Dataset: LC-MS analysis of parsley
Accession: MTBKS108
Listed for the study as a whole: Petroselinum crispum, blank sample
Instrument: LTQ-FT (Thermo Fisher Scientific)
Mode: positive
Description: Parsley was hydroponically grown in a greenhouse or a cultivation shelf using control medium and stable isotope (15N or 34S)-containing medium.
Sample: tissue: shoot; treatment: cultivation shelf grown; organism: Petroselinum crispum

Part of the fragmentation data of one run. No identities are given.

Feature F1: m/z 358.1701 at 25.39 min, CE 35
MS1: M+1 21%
114.916: 6
128.981: 5
133.084: 3
149.969: 4
151.135: 22
196.205: 4
208.991: 15
226.129: 3
241.229: 2
242.123: 3
276.892: 3
294.293: 28
294.965: 100
313.112: 3

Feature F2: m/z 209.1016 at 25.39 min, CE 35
120.997: 2
135.073: 6
144.964: 5
150.088: 8
151.032: 2
153.143: 4
162.861: 100
165.117: 4
167.033: 6
167.896: 23
177.069: 11
181.105: 10
185.932: 2
190.983: 63
192.138: 19
192.943: 27

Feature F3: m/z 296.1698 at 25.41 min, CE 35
112.051: 3
120.948: 20
122.018: 16
134.085: 6
139.998: 4
206.198: 5
207.236: 6
210.001: 8
221.206: 15
224.229: 4
236.249: 4
238.267: 6
242.779: 3
250.080: 14
251.037: 8
254.929: 8
260.130: 7
268.226: 8
278.248: 100
279.254: 24
281.062: 6
286.739: 16

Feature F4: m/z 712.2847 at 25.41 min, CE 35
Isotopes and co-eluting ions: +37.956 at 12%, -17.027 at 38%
335.109: 15
340.068: 17
351.298: 15
415.665: 58
442.349: 62
450.317: 14
472.341: 38
479.288: 63
532.270: 41
535.612: 23
550.185: 34
565.282: 16
578.286: 42
689.747: 74
693.651: 64
694.856: 100

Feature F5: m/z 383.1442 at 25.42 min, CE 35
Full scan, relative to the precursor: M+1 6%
145.022: 3
203.060: 11
217.062: 5
221.128: 12
227.189: 6
245.156: 9
263.148: 62
299.247: 3
329.082: 3
347.157: 16
348.185: 6
365.190: 100

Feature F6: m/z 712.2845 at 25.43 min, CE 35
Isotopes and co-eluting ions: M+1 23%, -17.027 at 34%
253.977: 58
350.195: 18
356.145: 30
362.135: 35
396.438: 10
416.383: 16
450.015: 23
503.081: 24
510.102: 59
543.436: 29
545.843: 18
550.226: 41
582.289: 34
591.478: 100
614.555: 63
658.877: 13
663.605: 26
682.315: 43

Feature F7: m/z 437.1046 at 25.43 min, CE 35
150.143: 4
261.083: 90
271.191: 5
274.100: 28
275.139: 9
289.207: 49
290.151: 18
303.135: 7
307.187: 34
308.123: 7
310.240: 6
317.239: 5
361.237: 5
362.246: 5
375.297: 5
391.010: 100
391.976: 20
400.391: 6
401.305: 10
406.206: 6
418.295: 25
419.205: 20

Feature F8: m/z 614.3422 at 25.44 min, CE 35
205.173: 24
294.884: 19
356.158: 37
363.288: 20
438.108: 41
452.119: 17
466.407: 15
481.336: 22
495.286: 39
541.328: 21
547.865: 59
548.900: 45
550.348: 25
551.449: 28
552.244: 34
553.710: 14
567.893: 30
570.192: 16
578.381: 19
584.584: 19
596.143: 100
597.428: 30

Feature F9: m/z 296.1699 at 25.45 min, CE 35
120.950: 16
121.881: 6
134.038: 4
138.889: 4
140.038: 4
164.001: 3
180.063: 2
206.947: 7
221.199: 14
229.120: 5
233.102: 3
238.261: 8
242.159: 6
250.149: 13
252.194: 3
254.802: 3
260.256: 16
268.230: 3
268.991: 2
278.058: 100
278.948: 12
286.718: 24

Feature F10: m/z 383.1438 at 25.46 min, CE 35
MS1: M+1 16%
145.007: 4
203.069: 10
217.183: 6
220.997: 11
227.086: 5
245.099: 10
263.083: 64
329.143: 5
347.186: 14
348.287: 5
365.183: 100

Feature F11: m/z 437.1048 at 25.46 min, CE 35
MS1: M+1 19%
181.085: 3
261.097: 100
268.044: 3
274.114: 19
275.224: 6
289.106: 23
290.219: 5
303.100: 4
304.340: 3
305.104: 3
307.199: 12
308.131: 3
332.867: 3
375.138: 5
377.142: 4
390.973: 97
392.180: 10
393.259: 5
401.179: 3
418.384: 16
419.278: 20
428.742: 8

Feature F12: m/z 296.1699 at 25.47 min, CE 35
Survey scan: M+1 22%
120.979: 10
121.890: 13
132.114: 7
134.040: 18
139.109: 6
140.121: 8
164.018: 4
165.840: 3
179.120: 6
221.197: 10
225.277: 4
238.188: 7
242.187: 10
247.292: 6
250.118: 22
250.887: 4
254.830: 4
260.033: 6
267.931: 3
278.115: 100
279.078: 14
287.289: 7

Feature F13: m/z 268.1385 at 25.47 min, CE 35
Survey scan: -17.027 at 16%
88.947: 27
124.106: 4
135.984: 37
162.960: 4
170.027: 4
179.971: 4
196.855: 5
206.167: 3
212.146: 100
215.156: 4
221.968: 3
226.107: 7
227.040: 6
232.271: 19
232.952: 71
238.177: 4
240.149: 6
244.850: 3
247.076: 4
249.974: 38
250.813: 91
252.174: 9

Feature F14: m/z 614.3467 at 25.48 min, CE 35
270.129: 56
271.297: 16
288.238: 34
302.027: 22
309.310: 41
320.339: 28
348.121: 29
355.246: 22
363.309: 31
364.098: 40
437.255: 50
438.234: 23
452.241: 16
480.304: 45
481.241: 17
485.206: 34
495.945: 15
509.725: 18
532.258: 55
552.129: 33
570.203: 100
596.318: 88

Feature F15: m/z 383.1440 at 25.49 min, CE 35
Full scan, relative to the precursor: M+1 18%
144.995: 2
203.135: 10
217.113: 7
221.088: 11
227.067: 5
245.113: 8
263.153: 67
299.235: 2
329.160: 5
347.115: 16
348.250: 5
365.139: 100

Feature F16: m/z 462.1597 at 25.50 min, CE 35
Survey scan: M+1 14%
166.022: 40
263.036: 2
336.880: 2
418.102: 2
419.118: 3
426.092: 2
435.528: 2
444.085: 100

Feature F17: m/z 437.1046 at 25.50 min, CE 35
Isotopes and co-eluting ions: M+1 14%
177.993: 3
260.945: 100
271.129: 4
274.138: 22
275.145: 13
289.333: 12
290.274: 9
303.225: 7
304.358: 4
305.290: 6
306.268: 3
307.134: 9
310.252: 6
346.698: 8
375.170: 5
390.292: 11
391.122: 73
392.158: 13
393.182: 6
418.113: 18
419.138: 24
427.286: 4

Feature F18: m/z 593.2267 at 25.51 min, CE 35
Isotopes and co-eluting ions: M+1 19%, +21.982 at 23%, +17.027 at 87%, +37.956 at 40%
213.118: 10
231.255: 17
256.142: 46
297.101: 25
350.993: 17
389.264: 13
413.287: 14
418.349: 12
419.262: 10
424.214: 14
445.174: 21
459.158: 18
506.873: 35
519.743: 15
534.091: 17
539.022: 13
547.273: 31
556.638: 36
557.304: 18
562.935: 27
574.266: 11
575.279: 100

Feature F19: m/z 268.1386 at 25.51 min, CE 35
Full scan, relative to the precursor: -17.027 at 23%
89.052: 33
136.084: 41
150.063: 4
151.186: 2
161.961: 3
169.924: 3
180.129: 4
182.978: 2
197.068: 15
212.082: 92
215.119: 6
222.155: 7
225.128: 2
227.072: 14
232.782: 100
239.960: 6
249.958: 65
250.873: 71
252.715: 3
258.806: 7

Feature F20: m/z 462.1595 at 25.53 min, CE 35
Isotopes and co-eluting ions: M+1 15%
165.994: 18
282.135: 3
286.071: 3
332.150: 2
426.220: 3
444.152: 100

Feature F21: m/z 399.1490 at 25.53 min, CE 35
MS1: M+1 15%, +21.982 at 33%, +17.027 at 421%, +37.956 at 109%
213.257: 26
214.237: 18
219.068: 13
231.168: 11
237.252: 13
245.105: 10
249.081: 7
250.221: 19
254.957: 7
283.241: 8
284.275: 16
307.132: 7
309.170: 7
326.227: 19
337.260: 15
339.140: 15
349.404: 19
351.028: 8
352.865: 48
355.295: 14
381.127: 100
382.109: 9

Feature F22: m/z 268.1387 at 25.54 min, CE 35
89.022: 46
120.052: 4
127.034: 4
135.956: 75
152.074: 4
169.898: 7
178.937: 6
180.171: 4
196.954: 26
212.205: 96
215.085: 8
222.085: 10
224.027: 5
227.061: 8
232.149: 15
232.895: 100
247.163: 4
247.870: 4
249.033: 6
250.272: 89
251.018: 92
251.896: 3

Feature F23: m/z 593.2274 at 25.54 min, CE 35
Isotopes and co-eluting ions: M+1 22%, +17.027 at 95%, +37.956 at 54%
195.095: 49
324.172: 15
325.827: 12
341.056: 11
372.098: 11
375.121: 15
390.117: 13
400.690: 12
418.117: 13
427.513: 22
488.281: 28
497.039: 12
521.359: 12
522.715: 23
533.430: 25
539.346: 18
545.215: 18
556.493: 15
567.832: 30
573.180: 24
575.419: 100
576.382: 24

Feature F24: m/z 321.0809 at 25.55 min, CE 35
126.944: 7
136.067: 3
144.973: 20
159.102: 4
162.944: 24
200.082: 20
205.122: 3
218.977: 5
231.069: 11
233.017: 7
234.231: 5
236.169: 21
243.127: 4
261.191: 3
272.958: 6
275.073: 100
277.092: 5
279.240: 3
285.003: 10
293.328: 3
303.035: 56
311.756: 5

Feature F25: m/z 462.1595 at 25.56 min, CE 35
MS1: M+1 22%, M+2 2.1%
166.064: 21
250.145: 3
282.200: 3
332.115: 2
444.194: 100

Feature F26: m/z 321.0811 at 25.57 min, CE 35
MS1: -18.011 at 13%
126.953: 7
144.916: 23
154.084: 3
158.034: 5
159.099: 7
162.941: 44
200.094: 17
205.159: 3
231.021: 14
236.178: 19
243.104: 6
257.170: 3
261.014: 3
273.182: 5
275.174: 100
278.248: 3
284.329: 6
285.084: 5
291.159: 3
293.060: 4
303.050: 61
312.236: 9

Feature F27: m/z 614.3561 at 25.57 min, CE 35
254.735: 23
318.288: 12
340.867: 14
343.109: 15
346.167: 17
355.202: 13
356.369: 13
376.002: 14
377.936: 50
396.230: 27
397.423: 13
415.188: 73
434.726: 25
438.061: 34
451.165: 16
485.292: 28
525.873: 22
555.390: 15
584.276: 37
596.313: 100
597.496: 17
605.649: 32

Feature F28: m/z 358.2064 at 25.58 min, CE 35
133.066: 4
150.969: 100
294.850: 11
313.014: 13
340.375: 7
341.045: 3

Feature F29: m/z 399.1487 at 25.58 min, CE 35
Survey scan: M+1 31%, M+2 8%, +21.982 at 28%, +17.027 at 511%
136.160: 8
213.201: 35
214.197: 22
218.990: 15
236.271: 15
237.192: 11
248.911: 11
250.194: 9
256.064: 8
284.232: 12
308.969: 9
323.058: 8
326.228: 23
337.153: 11
349.197: 25
350.020: 14
353.117: 27
355.145: 8
356.231: 9
358.853: 10
381.141: 100
390.229: 16

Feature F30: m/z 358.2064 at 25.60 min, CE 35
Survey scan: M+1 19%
133.038: 3
151.018: 100
294.885: 8
312.294: 2
313.008: 14

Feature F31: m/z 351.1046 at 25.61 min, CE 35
105.960: 6
127.027: 5
148.034: 5
166.050: 10
174.999: 17
176.162: 22
188.168: 42
189.177: 10
209.163: 30
219.150: 100
232.037: 7
253.105: 79
261.178: 7
264.172: 6
291.202: 8
305.136: 69
307.185: 66
317.109: 11
321.074: 7
323.211: 8
332.412: 25
333.149: 69

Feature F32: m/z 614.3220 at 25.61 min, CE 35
208.878: 13
265.986: 11
277.333: 9
288.360: 14
349.057: 11
355.056: 8
360.130: 8
375.988: 12
433.398: 9
435.940: 16
437.967: 16
452.239: 22
457.528: 8
479.903: 18
481.343: 29
542.137: 14
569.915: 40
575.810: 21
580.180: 10
582.003: 23
595.822: 10
596.444: 100

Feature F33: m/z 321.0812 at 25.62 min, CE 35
126.965: 22
144.945: 39
154.063: 8
158.088: 6
159.078: 9
162.957: 62
200.192: 32
228.104: 7
231.018: 17
235.193: 7
236.236: 37
243.196: 8
249.163: 6
259.133: 7
261.192: 10
275.179: 100
279.159: 7
285.051: 7
291.134: 16
293.170: 10
303.044: 93
304.129: 13

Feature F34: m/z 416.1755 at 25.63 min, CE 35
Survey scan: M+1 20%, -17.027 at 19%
162.913: 4
166.082: 4
302.966: 2
320.320: 12
321.017: 39
338.794: 100
398.176: 4
398.855: 6

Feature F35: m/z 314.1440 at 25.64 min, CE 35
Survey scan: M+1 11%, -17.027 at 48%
134.953: 30
151.998: 2
295.815: 5
296.786: 100

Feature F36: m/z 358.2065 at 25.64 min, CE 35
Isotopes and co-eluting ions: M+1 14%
133.014: 3
150.974: 100
294.988: 5
313.053: 14

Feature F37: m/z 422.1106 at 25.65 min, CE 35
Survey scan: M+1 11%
170.931: 36
245.133: 15
260.015: 100
386.222: 4
404.183: 10

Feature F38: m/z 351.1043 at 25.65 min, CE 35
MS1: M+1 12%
166.103: 6
170.220: 9
175.116: 7
176.037: 25
188.218: 55
189.161: 7
191.987: 11
209.042: 39
219.180: 100
232.271: 11
234.814: 7
249.263: 7
253.119: 63
260.831: 10
263.226: 9
289.124: 7
305.115: 85
307.078: 74
317.180: 7
328.360: 6
332.243: 16
333.169: 59

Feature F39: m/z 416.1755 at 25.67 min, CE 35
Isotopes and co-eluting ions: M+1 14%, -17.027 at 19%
162.889: 4
166.045: 5
223.040: 2
302.916: 4
320.262: 10
321.007: 45
338.264: 18
338.999: 100
356.209: 3
398.148: 4
398.924: 9

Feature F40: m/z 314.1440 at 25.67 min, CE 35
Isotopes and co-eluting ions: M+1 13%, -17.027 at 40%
134.959: 38
152.092: 3
296.080: 26
296.912: 100

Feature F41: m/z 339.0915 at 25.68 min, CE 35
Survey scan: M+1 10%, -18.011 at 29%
126.906: 3
145.062: 9
158.991: 5
162.836: 26
176.103: 4
176.878: 5
201.178: 3
219.074: 4
248.955: 7
257.957: 7
261.117: 2
264.059: 2
285.213: 3
293.069: 3
295.095: 2
303.123: 20
304.148: 3
320.358: 35
321.043: 100
322.125: 5
330.256: 4
330.929: 3

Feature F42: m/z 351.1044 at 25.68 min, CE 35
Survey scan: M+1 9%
106.109: 4
166.036: 8
168.130: 5
175.060: 17
176.085: 23
188.188: 67
209.033: 44
219.104: 100
226.987: 5
232.096: 16
253.111: 56
260.822: 7
263.115: 16
289.222: 4
291.148: 6
305.074: 59
307.152: 39
314.803: 4
317.255: 9
321.360: 4
332.139: 32
333.194: 66

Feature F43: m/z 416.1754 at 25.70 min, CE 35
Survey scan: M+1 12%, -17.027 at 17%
162.863: 4
166.070: 5
222.841: 2
302.940: 2
320.075: 3
320.919: 47
338.827: 100
398.163: 3
398.892: 8

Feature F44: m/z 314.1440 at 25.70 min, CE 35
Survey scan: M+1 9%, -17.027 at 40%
134.883: 35
295.883: 7
296.756: 100

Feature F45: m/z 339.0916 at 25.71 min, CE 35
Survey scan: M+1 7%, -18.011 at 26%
126.997: 3
145.060: 7
158.818: 4
162.973: 14
177.068: 6
207.199: 3
208.890: 2
219.087: 10
235.052: 6
249.166: 2
260.114: 2
260.888: 4
272.293: 3
278.080: 3
285.780: 3
293.205: 6
294.116: 3
302.191: 6
303.130: 14
319.967: 5
320.867: 100
327.176: 4

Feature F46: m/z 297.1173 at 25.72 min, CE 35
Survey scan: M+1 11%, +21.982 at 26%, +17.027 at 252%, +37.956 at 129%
133.920: 15
135.093: 24
167.960: 12
195.046: 12
208.935: 13
212.004: 10
223.057: 11
223.814: 22
225.201: 14
232.989: 14
239.099: 11
251.060: 52
252.194: 15
253.190: 18
255.024: 58
260.963: 37
269.125: 39
278.037: 12
279.173: 100
280.245: 25
281.109: 10
287.884: 20

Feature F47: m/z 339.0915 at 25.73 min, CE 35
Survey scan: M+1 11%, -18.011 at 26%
144.986: 6
159.010: 4
162.946: 17
166.000: 5
177.226: 10
219.002: 8
245.162: 3
248.911: 5
258.173: 8
271.979: 3
272.843: 5
277.173: 3
278.080: 4
285.066: 3
293.207: 3
296.363: 3
302.290: 8
303.189: 9
310.729: 4
320.351: 40
321.124: 100
330.302: 6

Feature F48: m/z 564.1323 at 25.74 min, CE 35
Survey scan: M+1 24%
166.026: 3
227.055: 3
453.080: 100

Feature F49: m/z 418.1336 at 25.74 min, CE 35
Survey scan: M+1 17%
133.961: 6
152.043: 14
170.040: 23
321.958: 2
332.265: 31
338.332: 10
339.876: 7
340.874: 2
356.144: 43
374.198: 100
400.181: 56

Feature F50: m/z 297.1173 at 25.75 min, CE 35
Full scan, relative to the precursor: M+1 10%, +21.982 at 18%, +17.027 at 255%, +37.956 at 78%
88.912: 11
134.118: 15
134.974: 39
180.070: 22
182.852: 8
216.028: 11
225.053: 18
237.044: 21
239.134: 18
251.115: 22
252.258: 22
253.236: 37
255.156: 37
261.253: 17
269.281: 39
273.297: 10
276.844: 17
278.213: 52
279.118: 100
281.187: 17
287.209: 20
289.186: 13

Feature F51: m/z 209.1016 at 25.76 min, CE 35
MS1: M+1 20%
125.116: 3
135.086: 3
139.049: 4
145.005: 8
146.182: 7
149.016: 6
153.101: 5
162.986: 100
165.172: 3
167.217: 11
168.009: 21
173.058: 7
177.136: 11
181.076: 14
185.970: 3
191.030: 78
192.079: 44
192.942: 21
194.116: 2
200.215: 5

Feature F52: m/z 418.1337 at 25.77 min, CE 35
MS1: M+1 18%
134.064: 4
136.087: 3
152.073: 13
170.012: 23
332.260: 29
338.218: 8
339.878: 6
356.178: 39
374.216: 100
400.193: 53

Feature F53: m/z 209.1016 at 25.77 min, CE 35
139.092: 2
145.096: 8
146.097: 8
148.979: 3
153.022: 7
162.874: 100
167.116: 9
168.056: 22
176.836: 11
181.153: 13
191.049: 68
191.999: 47
193.026: 29
194.081: 4
200.172: 5

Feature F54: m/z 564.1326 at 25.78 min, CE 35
227.035: 6
453.089: 100
546.332: 4

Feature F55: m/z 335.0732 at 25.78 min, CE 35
123.998: 2
149.019: 3
172.087: 48
173.059: 100
217.153: 3
231.075: 3
233.172: 7
244.910: 2
247.118: 4
273.198: 3
275.204: 3
277.311: 4
289.012: 29
294.198: 3
299.006: 4
303.774: 3
305.164: 2
316.018: 4
317.158: 46
319.330: 8
326.351: 7

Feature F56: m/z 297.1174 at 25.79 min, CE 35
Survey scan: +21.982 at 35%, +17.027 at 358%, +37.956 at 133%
134.839: 31
136.971: 5
180.029: 5
196.996: 10
211.207: 8
222.870: 7
229.134: 5
233.045: 8
237.129: 14
238.154: 9
239.153: 11
251.155: 39
253.166: 21
255.106: 39
259.295: 5
269.314: 18
273.999: 13
278.222: 27
279.132: 100
280.085: 10
281.119: 11
287.793: 12

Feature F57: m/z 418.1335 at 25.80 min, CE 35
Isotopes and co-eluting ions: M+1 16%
134.067: 5
135.991: 3
151.982: 13
166.046: 2
170.112: 21
321.915: 3
332.191: 31
338.205: 8
339.983: 5
356.264: 41
374.208: 100
400.173: 56

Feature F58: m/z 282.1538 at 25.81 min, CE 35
84.998: 30
120.014: 3
144.933: 2
162.839: 8
180.006: 3
193.077: 4
208.095: 2
210.178: 3
211.152: 4
222.094: 5
229.093: 100
236.049: 5
238.245: 3
241.058: 3
246.025: 16
246.876: 45
254.168: 3
264.268: 26
265.005: 9

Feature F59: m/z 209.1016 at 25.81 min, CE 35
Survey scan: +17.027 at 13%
135.092: 3
145.007: 5
146.044: 6
149.109: 3
151.172: 5
162.950: 100
167.028: 7
167.971: 14
177.137: 10
179.204: 2
181.023: 13
190.995: 65
192.012: 36
193.030: 16
194.038: 4

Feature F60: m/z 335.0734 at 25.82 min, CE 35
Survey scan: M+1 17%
172.069: 95
173.146: 100
228.840: 6
229.961: 5
233.081: 8
245.060: 6
246.857: 5
254.186: 8
272.280: 5
273.176: 8
274.974: 10
276.867: 19
289.046: 50
293.264: 6
298.948: 17
307.182: 8
312.105: 6
314.216: 6
317.144: 82
320.252: 5
325.340: 7
326.223: 10

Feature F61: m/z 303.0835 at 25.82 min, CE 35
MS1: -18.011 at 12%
122.011: 10
130.168: 5
139.963: 18
140.978: 14
184.973: 14
201.140: 8
213.101: 5
218.257: 11
219.125: 5
231.136: 9
242.235: 8
243.138: 8
245.210: 10
256.014: 12
257.038: 37
261.936: 21
267.152: 6
275.299: 7
279.219: 8
285.114: 100
287.211: 12
294.073: 16

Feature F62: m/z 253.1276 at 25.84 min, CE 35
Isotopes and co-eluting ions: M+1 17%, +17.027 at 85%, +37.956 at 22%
84.978: 4
119.935: 7
126.987: 17
144.968: 34
151.084: 4
162.949: 100
166.093: 8
169.089: 11
174.959: 5
178.083: 5
197.127: 7
199.022: 25
207.150: 42
209.142: 4
211.040: 6
211.974: 6
216.913: 18
225.173: 9
234.918: 48
236.098: 11
243.816: 7
253.131: 5

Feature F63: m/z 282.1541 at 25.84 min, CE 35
84.961: 24
144.963: 4
163.042: 5
180.004: 2
192.017: 2
195.041: 3
199.840: 9
219.091: 2
222.084: 4
228.933: 100
236.042: 10
237.040: 2
246.238: 13
246.891: 20
254.126: 4
258.802: 4
260.785: 3
264.102: 34
264.939: 9
266.097: 4
272.910: 5
